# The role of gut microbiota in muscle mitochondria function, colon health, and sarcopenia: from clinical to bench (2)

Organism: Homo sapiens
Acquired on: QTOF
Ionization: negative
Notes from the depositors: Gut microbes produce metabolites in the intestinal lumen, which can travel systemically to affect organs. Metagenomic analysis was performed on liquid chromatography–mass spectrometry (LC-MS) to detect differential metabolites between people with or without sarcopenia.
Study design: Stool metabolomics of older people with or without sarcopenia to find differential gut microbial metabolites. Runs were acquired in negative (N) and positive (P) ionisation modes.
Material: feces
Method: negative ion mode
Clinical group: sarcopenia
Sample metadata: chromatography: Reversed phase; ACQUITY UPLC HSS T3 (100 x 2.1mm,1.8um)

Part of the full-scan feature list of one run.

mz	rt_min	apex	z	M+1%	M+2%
494.315	7.66	4.3e2	-	-	-
565.372	7.66	3.9e2	-	-	-
541.372	7.66	3.6e2	-	-	-
535.323	7.66	3.4e2	-	-	-
488.285	7.66	3.2e2	-	-	-
554.326	7.66	2.8e2	-	-	-
277.769	7.66	2.7e2	-	-	-
581.366	7.66	2.5e2	-	-	-
447.227	7.66	1.1e3	1	36	60
574.171	7.66	7.9e2	-	-	-
170.887	7.66	7.4e2	-	-	-
218.876	7.66	7.4e2	-	-	-
558.325	7.66	5.5e2	-	-	-
145.865	7.66	4.1e2	-	-	-
567.387	7.66	4.0e2	-	-	-
423.273	7.66	3.5e2	-	-	-
97.932	7.66	3.3e2	-	-	-
197.963	7.66	3.1e2	-	-	-
499.307	7.66	3.1e2	-	-	-
497.345	7.67	7.5e2	-	-	-
467.297	7.67	6.2e2	-	-	-
143.867	7.67	4.9e2	-	-	-
586.298	7.67	4.6e2	-	-	-
574.320	7.67	4.2e2	-	-	-
549.377	7.67	4.1e2	-	-	-
555.339	7.67	3.9e2	-	-	-
553.206	7.67	3.7e2	-	-	-
522.351	7.67	3.6e2	-	-	-
556.311	7.67	2.9e2	-	-	-
485.256	7.68	9.6e2	1	41	-
117.020	7.68	3.9e2	-	-	-
279.766	7.68	3.6e2	-	-	-
537.299	7.69	4.1e2	-	-	-
547.257	7.69	3.4e2	-	-	-
471.272	7.70	8.2e2	-	-	-
171.103	7.71	3.0e2	-	-	-
768.862	7.71	2.8e2	-	-	-
469.309	7.71	7.7e2	-	-	-
495.364	7.71	3.5e2	-	-	-
449.173	7.72	1.1e3	-	-	-
59.015	7.72	7.7e2	-	-	-
454.279	7.72	4.3e2	-	-	-
547.361	7.73	5.5e2	-	-	-
364.938	7.73	4.1e2	-	-	-
524.313	7.73	3.2e2	-	-	-
572.341	7.74	4.8e2	-	-	-
311.223	7.74	3.7e2	-	-	-
541.317	7.74	2.7e2	-	-	-
437.341	7.75	1.2e3	-	-	-
499.329	7.75	8.6e2	-	-	-
500.335	7.75	5.8e2	-	-	-
293.174	7.75	3.8e2	-	-	-
472.312	7.75	3.6e2	-	-	-
525.316	7.76	2.9e2	-	-	-
230.184	7.76	5.1e2	-	-	-
432.311	7.76	3.6e2	-	-	-
449.322	7.76	2.8e2	-	-	-
241.793	7.78	8.5e2	-	-	-
447.274	7.78	7.0e2	-	-	-
445.212	7.78	5.8e2	-	-	-
494.361	7.78	5.7e2	-	-	-
485.289	7.78	3.7e2	-	-	-
539.303	7.78	3.4e2	-	-	-
483.288	7.79	9.4e2	-	-	-
548.094	7.79	7.9e2	-	-	-
469.256	7.79	7.9e2	-	-	-
497.295	7.79	7.7e2	-	-	-
550.092	7.79	7.3e2	-	-	-
483.240	7.79	7.0e2	-	-	-
137.892	7.79	4.0e2	-	-	-
551.189	7.79	3.9e2	-	-	-
145.865	7.79	3.6e2	-	-	-
143.867	7.79	2.9e2	-	-	-
770.860	7.79	2.6e2	-	-	-
510.306	7.80	6.4e2	-	-	-
243.790	7.80	5.3e2	-	-	-
569.163	7.80	4.3e2	-	-	-
835.569	7.80	4.3e2	-	-	-
549.291	7.80	3.9e2	-	-	-
499.916	7.80	3.6e2	-	-	-
277.769	7.80	3.4e2	-	-	-
438.262	7.80	1.3e3	1	35	-
496.333	7.80	7.4e2	-	-	-
361.205	7.80	4.8e2	-	-	-
551.302	7.80	3.0e2	-	-	-
525.321	7.81	4.2e2	-	-	-
178.834	7.81	4.2e2	-	-	-
60.988	7.81	2.6e2	-	-	-
502.324	7.82	5.6e2	-	-	-
349.214	7.83	5.8e2	-	-	-
192.958	7.84	5.8e2	-	-	-
408.251	7.84	5.5e2	-	-	-
376.233	7.84	4.8e2	-	-	-
391.161	7.85	4.9e2	-	-	-
259.816	7.85	3.4e2	-	-	-
554.328	7.85	3.1e2	-	-	-
550.109	7.86	6.0e2	-	-	-
634.888	7.86	3.4e2	-	-	-
565.319	7.86	3.3e2	-	-	-
447.227	7.86	3.2e2	-	-	-
549.317	7.86	3.0e2	-	-	-
474.246	7.87	6.8e2	-	-	-
471.272	7.87	5.6e2	-	-	-
552.106	7.87	4.7e2	-	-	-
350.235	7.88	7.7e2	-	-	-
407.155	7.89	4.0e2	-	-	-
500.912	7.89	2.7e2	-	-	-
101.003	7.89	2.7e2	-	-	-
484.301	7.90	1.3e3	1	29	-
141.017	7.90	8.7e2	-	-	-
195.933	7.90	6.0e2	-	-	-
389.201	7.90	5.7e2	-	-	-
457.282	7.90	3.3e2	-	-	-
504.332	7.91	4.9e2	-	-	-
315.253	7.92	7.0e2	-	-	-
551.303	7.92	4.6e2	-	-	-
198.907	7.92	3.9e2	-	-	-
548.321	7.93	7.3e2	1	51	-
529.866	7.93	3.8e2	-	-	-
545.345	7.93	3.7e2	-	-	-
515.303	7.94	1.2e3	1	37	-
521.300	7.94	3.0e2	-	-	-
505.347	7.94	2.8e2	-	-	-
450.262	7.95	8.0e2	-	-	-
408.252	7.95	4.6e2	-	-	-
281.247	7.95	4.3e2	-	-	-
194.928	7.95	3.2e2	-	-	-
551.392	7.97	2.4e2	-	-	-
227.165	7.98	1.2e3	-	-	-
451.304	8.00	1.2e3	1	27	-
564.315	8.00	7.0e2	-	-	-
499.306	8.01	1.2e3	1	30	-
391.284	8.01	7.4e2	-	-	-
505.352	8.01	3.6e2	-	-	-
173.013	8.01	3.3e2	-	-	-
599.228	8.01	3.2e2	-	-	-
491.337	8.01	3.1e2	-	-	-
562.300	8.02	5.6e2	-	-	-
465.301	8.02	3.5e2	-	-	-
496.220	8.03	4.2e2	-	-	-
241.216	8.04	1.1e3	-	-	-
877.529	8.04	8.8e2	-	-	-
536.229	8.04	3.8e2	-	-	-
487.340	8.05	6.1e2	-	-	-
571.330	8.05	2.7e2	-	-	-
507.329	8.06	4.9e2	-	-	-
491.336	8.06	3.9e2	-	-	-
514.301	8.06	3.0e2	-	-	-
481.352	8.07	6.2e2	-	-	-
457.307	8.07	3.9e2	-	-	-
245.895	8.08	8.4e2	-	-	-
241.181	8.08	6.0e2	-	-	-
955.968	8.08	4.7e2	-	-	-
497.293	8.08	4.0e2	-	-	-
277.769	8.08	2.5e2	-	-	-
210.950	8.09	3.8e2	-	-	-
194.927	8.09	3.1e2	-	-	-
555.338	8.10	4.2e2	-	-	-
211.946	8.10	3.7e2	-	-	-
567.387	8.10	3.3e2	-	-	-
495.367	8.10	1.2e3	1	38	-
471.324	8.10	8.3e2	-	-	-
538.328	8.10	4.4e2	-	-	-
270.974	8.10	3.4e2	-	-	-
498.346	8.10	2.9e2	-	-	-
407.327	8.11	1.1e3	-	-	-
493.300	8.11	5.7e2	-	-	-
470.320	8.11	4.3e2	-	-	-
570.326	8.12	5.1e2	-	-	-
183.175	8.12	4.0e2	-	-	-
551.391	8.12	2.7e2	-	-	-
493.350	8.13	4.6e2	-	-	-
520.264	8.14	4.0e2	-	-	-
476.277	8.14	3.1e2	-	-	-
241.216	8.15	1.4e3	-	-	-
523.239	8.15	1.3e3	1	30	-
536.229	8.15	4.8e2	-	-	-
351.230	8.15	4.4e2	-	-	-
400.233	8.15	3.5e2	-	-	-
378.248	8.15	6.1e2	-	-	-
496.220	8.15	4.2e2	-	-	-
768.860	8.15	3.3e2	-	-	-
493.313	8.16	4.6e2	-	-	-
197.906	8.17	6.7e2	-	-	-
201.025	8.17	6.6e2	-	-	-
325.144	8.17	6.5e2	-	-	-
176.837	8.18	2.7e2	-	-	-
102.924	8.19	4.4e2	-	-	-
555.335	8.19	2.5e2	-	-	-
199.171	8.20	4.2e2	-	-	-
511.313	8.20	3.8e2	-	-	-
307.191	8.20	5.8e2	-	-	-
257.211	8.20	3.1e2	-	-	-
211.000	8.20	2.9e2	-	-	-
101.002	8.21	4.0e2	-	-	-
172.884	8.21	3.7e2	-	-	-
225.926	8.22	1.1e3	-	-	-
551.303	8.22	4.2e2	-	-	-
511.319	8.22	3.9e2	-	-	-
243.790	8.23	3.7e2	-	-	-
